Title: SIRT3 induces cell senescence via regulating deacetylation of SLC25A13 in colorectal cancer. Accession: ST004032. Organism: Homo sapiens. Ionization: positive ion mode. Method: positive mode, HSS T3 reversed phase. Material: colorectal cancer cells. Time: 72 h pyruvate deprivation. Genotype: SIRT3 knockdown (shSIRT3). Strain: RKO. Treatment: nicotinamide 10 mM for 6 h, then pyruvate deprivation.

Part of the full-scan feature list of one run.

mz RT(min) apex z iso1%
154.8796 1.27 1.8e6 - -
234.8926 1.27 1.8e6 - -
506.7135 1.27 1.7e6 - -
456.6969 1.27 1.7e6 - -
576.6970 1.27 1.7e6 - -
348.8120 1.27 1.7e6 - -
496.6845 1.27 1.6e6 - -
578.6942 1.27 1.5e6 - -
214.8350 1.27 1.5e6 - -
332.7486 1.27 1.4e6 - -
342.7774 1.27 1.4e6 - -
570.6622 1.27 1.3e6 - -
212.8379 1.27 1.3e6 - -
400.7561 1.27 1.3e6 - -
624.6263 1.27 1.2e6 - -
564.6718 1.27 1.2e6 - -
524.7049 1.27 1.2e6 - -
514.6553 1.27 1.2e6 - -
156.8767 1.27 1.1e6 - -
284.8191 1.27 1.1e6 - -
328.8004 1.27 1.1e6 - -
516.6524 1.27 1.0e6 - -
218.1852 1.27 1.0e6 - -
114.8924 1.27 9.9e5 - -
572.6340 1.27 9.8e5 - -
464.7291 1.27 9.6e5 - -
574.6101 1.27 9.3e5 - -
354.7778 1.27 9.1e5 - -
164.9085 1.27 8.8e5 - -
522.7077 1.27 8.0e5 - -
526.7021 1.27 7.9e5 - -
518.6495 1.27 7.5e5 - -
582.6626 1.27 7.2e5 - -
554.6431 1.27 7.1e5 - -
676.5503 1.27 6.3e5 - -
276.7875 1.27 6.0e5 - -
226.8610 1.27 5.3e5 - -
584.6597 1.27 5.1e5 - -
494.6435 1.27 5.0e5 - -
530.6500 1.27 5.0e5 - -
144.0625 1.29 6.0e6 - -
316.7747 1.29 5.4e6 - -
372.7360 1.29 5.0e6 - -
272.7932 1.29 4.7e6 - -
228.0360 1.29 4.5e6 - -
282.8428 1.29 4.4e6 - -
374.7330 1.29 4.3e6 - -
312.7806 1.29 4.3e6 - -
430.6943 1.29 4.0e6 - -
338.8041 1.29 3.3e6 - -
200.0397 1.29 3.3e6 - -
340.8011 1.29 3.0e6 - -
274.0412 1.29 2.7e6 - -
370.7390 1.29 2.6e6 - -
274.7904 1.29 2.5e6 - -
398.7592 1.29 2.5e6 - -
264.0125 1.29 2.5e6 - -
456.7177 1.29 2.5e6 - -
444.7172 1.29 2.4e6 - -
200.8582 1.29 2.4e6 - -
222.0281 1.29 2.2e6 - -
488.6525 1.29 2.1e6 - -
396.7623 1.29 2.1e6 - -
120.0029 1.29 2.1e6 - -
260.8135 1.29 2.1e6 - -
458.7146 1.29 1.9e6 - -
388.7096 1.29 1.8e6 - -
285.9942 1.29 1.8e6 - -
350.8090 1.29 1.8e6 - -
454.7206 1.29 1.8e6 - -
560.6336 1.29 1.7e6 - -
396.7421 1.29 1.7e6 - -
514.6761 1.29 1.7e6 - -
458.6943 1.29 1.7e6 - -
446.6681 1.29 1.6e6 - -
616.5946 1.29 1.6e6 - -
318.7718 1.29 1.5e6 - -
328.7545 1.29 1.3e6 - -
614.5977 1.29 1.3e6 - -
265.9295 1.29 1.3e6 - -
462.7776 1.29 1.3e6 - -
618.5919 1.29 1.2e6 - -
548.6078 1.29 1.2e6 - -
342.7980 1.29 1.1e6 - -
323.8876 1.29 1.1e6 - -
454.7002 1.29 1.1e6 - -
516.6731 1.29 1.0e6 - -
450.6623 1.29 9.8e5 - -
574.6313 1.29 9.1e5 - -
266.0095 1.29 9.1e5 - -
472.6918 1.29 8.2e5 - -
414.7331 1.29 7.8e5 - -
512.6790 1.29 7.7e5 - -
238.9654 1.29 7.4e5 - -
674.5532 1.29 6.8e5 - -
460.7114 1.29 6.7e5 - -
790.4689 1.29 6.6e5 - -
436.6853 1.29 6.0e5 - -
576.6278 1.29 5.6e5 - -
474.6887 1.29 5.4e5 - -
